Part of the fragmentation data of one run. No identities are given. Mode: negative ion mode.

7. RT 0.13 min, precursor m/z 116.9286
strong (>30%): 100.9233 116.9259

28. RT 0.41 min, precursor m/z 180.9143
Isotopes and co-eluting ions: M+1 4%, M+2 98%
strong (>30%): 136.9249
medium (5-30%): 145.0136

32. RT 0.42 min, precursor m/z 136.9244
strong (>30%): 1051.5067

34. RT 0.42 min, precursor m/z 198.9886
strong (>30%): 100.9889

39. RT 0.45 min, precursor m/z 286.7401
strong (>30%): 286.7397

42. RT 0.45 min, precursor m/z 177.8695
strong (>30%): 160.8438

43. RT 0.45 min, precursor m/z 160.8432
strong (>30%): 160.8440

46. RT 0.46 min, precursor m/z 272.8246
strong (>30%): 126.9051 158.8443 160.8437 175.8721
medium (5-30%): 176.9371

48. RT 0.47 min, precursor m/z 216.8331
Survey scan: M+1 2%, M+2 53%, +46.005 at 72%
strong (>30%): 172.8430
medium (5-30%): 174.8410

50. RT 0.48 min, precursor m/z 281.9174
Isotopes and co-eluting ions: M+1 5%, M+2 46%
strong (>30%): 126.9058 174.8412

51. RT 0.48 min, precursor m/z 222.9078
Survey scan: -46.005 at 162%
strong (>30%): 126.9051
medium (5-30%): 206.8302 222.9055

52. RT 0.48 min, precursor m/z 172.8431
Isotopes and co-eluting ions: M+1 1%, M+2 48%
strong (>30%): 128.8935 172.8434

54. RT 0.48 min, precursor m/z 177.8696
strong (>30%): 160.8436

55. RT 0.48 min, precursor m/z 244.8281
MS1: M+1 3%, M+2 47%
strong (>30%): 172.8428
medium (5-30%): 126.9066

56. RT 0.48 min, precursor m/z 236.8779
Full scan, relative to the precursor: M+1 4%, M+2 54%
strong (>30%): 126.9046 152.4772

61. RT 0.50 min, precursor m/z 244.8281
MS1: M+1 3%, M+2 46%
strong (>30%): 172.8421
medium (5-30%): 119.0313 126.9062 174.8365

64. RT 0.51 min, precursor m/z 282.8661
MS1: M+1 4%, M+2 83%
strong (>30%): 126.9053
medium (5-30%): 200.9186

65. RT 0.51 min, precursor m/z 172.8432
strong (>30%): 170.8452 172.8432
medium (5-30%): 126.8965 128.8937 130.8911
weak (<5%): 115.3835 124.9389 131.6820 155.9537

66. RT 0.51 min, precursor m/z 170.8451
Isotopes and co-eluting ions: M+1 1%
strong (>30%): 126.8955 170.8450

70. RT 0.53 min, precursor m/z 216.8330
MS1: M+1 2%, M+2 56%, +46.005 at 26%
strong (>30%): 172.8431
medium (5-30%): 174.8410

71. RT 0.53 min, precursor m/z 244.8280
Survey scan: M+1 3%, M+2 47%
strong (>30%): 172.8432
medium (5-30%): 126.9050

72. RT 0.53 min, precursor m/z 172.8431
strong (>30%): 170.8462 172.8437
medium (5-30%): 126.8948 128.8929 130.8894
weak (<5%): 103.3388 129.5304 133.8210 160.0792

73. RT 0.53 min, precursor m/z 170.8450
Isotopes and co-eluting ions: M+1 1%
strong (>30%): 126.8957 170.8451
medium (5-30%): 127.0759
weak (<5%): 155.9528

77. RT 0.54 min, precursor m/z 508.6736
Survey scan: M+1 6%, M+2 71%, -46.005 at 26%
strong (>30%): 126.9054 172.8439 216.8330
medium (5-30%): 214.8366 242.8294

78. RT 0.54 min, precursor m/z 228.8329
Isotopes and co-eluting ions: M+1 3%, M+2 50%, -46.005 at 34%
strong (>30%): 118.9144 120.9090 120.9127 124.0129 126.9044

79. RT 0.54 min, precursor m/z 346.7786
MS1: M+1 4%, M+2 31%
strong (>30%): 126.9052
medium (5-30%): 170.8455
weak (<5%): 138.9229 239.8250

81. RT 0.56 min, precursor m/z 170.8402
strong (>30%): 126.8951

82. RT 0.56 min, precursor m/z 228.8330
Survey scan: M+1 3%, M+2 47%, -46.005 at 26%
strong (>30%): 120.9127 126.9054 228.8320

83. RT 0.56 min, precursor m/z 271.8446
strong (>30%): 126.9053

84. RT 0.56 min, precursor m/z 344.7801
strong (>30%): 126.9047
medium (5-30%): 203.9298 237.8295 264.8375

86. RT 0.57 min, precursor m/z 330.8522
strong (>30%): 126.9048

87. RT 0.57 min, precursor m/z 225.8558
strong (>30%): 126.9055

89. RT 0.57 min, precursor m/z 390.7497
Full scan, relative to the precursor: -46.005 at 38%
strong (>30%): 126.9050
weak (<5%): 172.8436

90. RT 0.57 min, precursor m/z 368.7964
strong (>30%): 126.9041 175.8721 184.8244

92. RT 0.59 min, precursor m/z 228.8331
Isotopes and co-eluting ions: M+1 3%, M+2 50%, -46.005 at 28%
strong (>30%): 118.9129 120.9093 126.9045 228.8316

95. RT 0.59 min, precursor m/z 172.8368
strong (>30%): 128.8937

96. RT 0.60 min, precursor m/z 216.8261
strong (>30%): 170.8451 172.8431 174.8412

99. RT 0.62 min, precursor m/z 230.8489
strong (>30%): 126.9052

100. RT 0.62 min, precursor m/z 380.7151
strong (>30%): 126.9051
medium (5-30%): 380.7142

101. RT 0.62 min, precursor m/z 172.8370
strong (>30%): 128.8938

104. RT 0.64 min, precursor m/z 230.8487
strong (>30%): 126.9060

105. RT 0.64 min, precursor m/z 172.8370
strong (>30%): 128.8922

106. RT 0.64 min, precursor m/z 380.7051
strong (>30%): 126.9050

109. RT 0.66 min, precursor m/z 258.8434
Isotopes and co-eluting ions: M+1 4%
strong (>30%): 149.0264 258.8429

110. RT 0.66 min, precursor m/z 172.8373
strong (>30%): 172.8353 172.8415

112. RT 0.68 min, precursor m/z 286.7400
strong (>30%): 286.7402

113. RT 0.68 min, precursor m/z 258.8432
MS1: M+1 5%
strong (>30%): 120.9122

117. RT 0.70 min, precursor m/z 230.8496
strong (>30%): 120.9138

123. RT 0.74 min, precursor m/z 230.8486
strong (>30%): 120.9121

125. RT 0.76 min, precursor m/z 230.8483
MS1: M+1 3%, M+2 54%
strong (>30%): 126.9066

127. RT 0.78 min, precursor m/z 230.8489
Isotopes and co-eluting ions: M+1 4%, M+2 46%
strong (>30%): 126.9024

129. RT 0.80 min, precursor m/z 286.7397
strong (>30%): 286.7383

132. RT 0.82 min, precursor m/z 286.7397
strong (>30%): 286.7385

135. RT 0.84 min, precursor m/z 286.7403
strong (>30%): 286.7390
medium (5-30%): 124.5340 126.9050

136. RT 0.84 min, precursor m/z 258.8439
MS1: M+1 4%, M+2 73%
strong (>30%): 120.9119

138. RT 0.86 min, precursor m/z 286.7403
strong (>30%): 286.7407

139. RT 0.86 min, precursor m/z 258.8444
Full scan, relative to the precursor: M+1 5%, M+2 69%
strong (>30%): 118.9118

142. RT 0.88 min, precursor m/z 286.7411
strong (>30%): 286.7393

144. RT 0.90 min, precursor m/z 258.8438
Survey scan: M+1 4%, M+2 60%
strong (>30%): 120.9100 258.8444

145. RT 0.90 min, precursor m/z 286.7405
strong (>30%): 286.7409

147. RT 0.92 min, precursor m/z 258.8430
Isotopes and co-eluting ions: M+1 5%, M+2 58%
strong (>30%): 258.8439

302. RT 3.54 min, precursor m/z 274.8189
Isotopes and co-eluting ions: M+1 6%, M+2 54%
strong (>30%): 118.9144 120.9103

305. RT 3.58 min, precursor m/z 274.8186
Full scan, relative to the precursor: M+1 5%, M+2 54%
strong (>30%): 118.9141 120.9126

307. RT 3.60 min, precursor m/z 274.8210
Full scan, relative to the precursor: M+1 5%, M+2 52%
strong (>30%): 118.9144 120.9120

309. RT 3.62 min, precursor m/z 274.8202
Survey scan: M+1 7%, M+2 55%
strong (>30%): 118.9137 120.9118 188.9371

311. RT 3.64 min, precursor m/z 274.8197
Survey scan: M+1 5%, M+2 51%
strong (>30%): 118.9145 120.9109
medium (5-30%): 136.9080

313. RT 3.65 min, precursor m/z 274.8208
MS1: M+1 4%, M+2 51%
strong (>30%): 118.9130 120.9121

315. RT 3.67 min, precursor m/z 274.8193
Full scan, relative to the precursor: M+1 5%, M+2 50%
strong (>30%): 118.9137 120.9118
medium (5-30%): 176.9362

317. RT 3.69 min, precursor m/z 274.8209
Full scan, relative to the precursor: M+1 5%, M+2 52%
strong (>30%): 118.9125 120.9124

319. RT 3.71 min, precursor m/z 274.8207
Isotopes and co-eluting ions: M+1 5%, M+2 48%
strong (>30%): 118.9141 120.9114

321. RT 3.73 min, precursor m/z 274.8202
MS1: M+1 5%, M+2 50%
strong (>30%): 118.9129 120.9121
medium (5-30%): 176.9369

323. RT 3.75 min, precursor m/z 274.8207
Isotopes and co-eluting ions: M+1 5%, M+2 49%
strong (>30%): 118.9144 120.9109
medium (5-30%): 274.8196

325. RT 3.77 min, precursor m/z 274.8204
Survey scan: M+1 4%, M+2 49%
strong (>30%): 118.9135 120.9117
medium (5-30%): 274.8210

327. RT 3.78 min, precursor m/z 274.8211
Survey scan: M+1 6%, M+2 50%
strong (>30%): 118.9133 120.9106

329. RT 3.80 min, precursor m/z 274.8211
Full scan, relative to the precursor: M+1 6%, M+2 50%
strong (>30%): 118.9136 120.9115
medium (5-30%): 119.9154 274.8180

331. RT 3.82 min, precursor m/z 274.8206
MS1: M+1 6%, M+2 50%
strong (>30%): 118.9137 120.9115
medium (5-30%): 274.8246

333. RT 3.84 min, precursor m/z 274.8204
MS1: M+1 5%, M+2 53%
strong (>30%): 118.9140 120.9121
medium (5-30%): 274.8205

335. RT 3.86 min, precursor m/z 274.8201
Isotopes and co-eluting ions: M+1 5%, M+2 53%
strong (>30%): 118.9134 120.9118

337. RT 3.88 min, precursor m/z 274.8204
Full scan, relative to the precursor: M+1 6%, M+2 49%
strong (>30%): 118.9144 120.9104

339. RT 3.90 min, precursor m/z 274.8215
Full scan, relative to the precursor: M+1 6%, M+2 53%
strong (>30%): 118.9136 120.9119

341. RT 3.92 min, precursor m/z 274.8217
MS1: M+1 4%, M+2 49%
strong (>30%): 118.9133 120.9113

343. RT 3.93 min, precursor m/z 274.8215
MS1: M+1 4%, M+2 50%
strong (>30%): 118.9139 120.9121

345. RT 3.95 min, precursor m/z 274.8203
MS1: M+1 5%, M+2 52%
strong (>30%): 118.9141 120.9124
medium (5-30%): 274.8207

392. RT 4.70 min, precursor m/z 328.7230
strong (>30%): 160.8405

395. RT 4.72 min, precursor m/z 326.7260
strong (>30%): 160.8416 182.8246 184.8202

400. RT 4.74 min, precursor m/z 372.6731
strong (>30%): 160.8434

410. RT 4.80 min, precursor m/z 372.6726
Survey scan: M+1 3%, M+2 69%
strong (>30%): 160.8427

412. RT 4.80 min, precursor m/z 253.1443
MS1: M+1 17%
strong (>30%): 209.1553

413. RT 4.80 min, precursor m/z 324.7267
strong (>30%): 158.8446

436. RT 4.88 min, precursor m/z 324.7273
strong (>30%): 158.8456

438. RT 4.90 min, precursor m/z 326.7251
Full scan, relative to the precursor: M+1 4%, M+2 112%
strong (>30%): 126.9041 158.8441 160.8430
medium (5-30%): 162.8409

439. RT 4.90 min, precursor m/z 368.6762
strong (>30%): 158.8464

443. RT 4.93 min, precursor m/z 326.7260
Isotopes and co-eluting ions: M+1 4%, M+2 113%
strong (>30%): 158.8446 160.8432
medium (5-30%): 134.4751

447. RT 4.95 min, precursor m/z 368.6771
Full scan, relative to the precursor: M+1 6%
strong (>30%): 158.8457

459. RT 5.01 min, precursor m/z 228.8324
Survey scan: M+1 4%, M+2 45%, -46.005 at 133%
strong (>30%): 114.2723

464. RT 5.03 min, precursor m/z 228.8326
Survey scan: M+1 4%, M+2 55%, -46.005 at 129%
strong (>30%): 126.9055

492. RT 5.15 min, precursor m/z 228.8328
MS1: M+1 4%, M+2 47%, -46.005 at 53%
strong (>30%): 122.9682

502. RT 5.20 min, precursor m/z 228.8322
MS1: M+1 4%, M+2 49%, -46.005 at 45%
strong (>30%): 188.9369

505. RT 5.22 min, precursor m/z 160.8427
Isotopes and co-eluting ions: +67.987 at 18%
strong (>30%): 161.0988

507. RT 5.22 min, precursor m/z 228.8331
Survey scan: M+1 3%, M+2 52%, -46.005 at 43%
strong (>30%): 122.9667

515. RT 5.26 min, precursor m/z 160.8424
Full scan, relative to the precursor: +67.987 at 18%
strong (>30%): 160.8439

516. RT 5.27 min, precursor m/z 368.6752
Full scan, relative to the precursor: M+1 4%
strong (>30%): 158.8445
medium (5-30%): 160.8432

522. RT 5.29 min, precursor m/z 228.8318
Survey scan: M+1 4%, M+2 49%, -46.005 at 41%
strong (>30%): 126.9060 206.9508

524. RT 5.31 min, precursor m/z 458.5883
strong (>30%): 240.9157

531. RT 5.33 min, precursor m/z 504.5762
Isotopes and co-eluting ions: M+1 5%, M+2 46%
strong (>30%): 112.9851
medium (5-30%): 180.8260

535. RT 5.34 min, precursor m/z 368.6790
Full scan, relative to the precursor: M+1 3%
strong (>30%): 158.8448 160.8423

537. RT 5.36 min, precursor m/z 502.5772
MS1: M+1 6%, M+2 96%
strong (>30%): 112.9864 126.9061 440.1664

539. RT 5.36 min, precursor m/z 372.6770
strong (>30%): 160.8431 162.8404
medium (5-30%): 158.8442
weak (<5%): 177.8714 240.7512 250.7541

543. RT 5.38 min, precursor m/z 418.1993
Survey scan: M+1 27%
strong (>30%): 158.8434 160.8439 163.0853 190.0983 252.0879 418.1950
medium (5-30%): 126.9048

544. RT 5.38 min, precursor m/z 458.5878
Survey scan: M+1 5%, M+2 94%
strong (>30%): 126.9027

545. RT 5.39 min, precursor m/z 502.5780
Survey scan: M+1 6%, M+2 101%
strong (>30%): 112.9857 182.8240 440.1763

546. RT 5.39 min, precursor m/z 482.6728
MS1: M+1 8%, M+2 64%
strong (>30%): 126.9058

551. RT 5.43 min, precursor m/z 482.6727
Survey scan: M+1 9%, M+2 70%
strong (>30%): 126.9065

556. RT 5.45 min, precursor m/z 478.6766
strong (>30%): 418.1999
medium (5-30%): 163.0907 190.0987 196.9254 310.1278 419.1980

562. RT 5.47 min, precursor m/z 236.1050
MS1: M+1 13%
strong (>30%): 192.1172

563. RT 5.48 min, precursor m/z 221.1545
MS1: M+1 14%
strong (>30%): 220.1461 221.1533

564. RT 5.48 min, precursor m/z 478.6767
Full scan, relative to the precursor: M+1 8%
strong (>30%): 126.9055 182.8260 418.1997 419.2024

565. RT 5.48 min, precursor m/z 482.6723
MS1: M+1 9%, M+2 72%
strong (>30%): 126.9035

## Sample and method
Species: Asparagopsis taxiformis
Instrument: Bruker timsTOF
Run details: time: Fall; material: gametophyte thalli; sampling year: 2021; site: Bat galim
Dataset: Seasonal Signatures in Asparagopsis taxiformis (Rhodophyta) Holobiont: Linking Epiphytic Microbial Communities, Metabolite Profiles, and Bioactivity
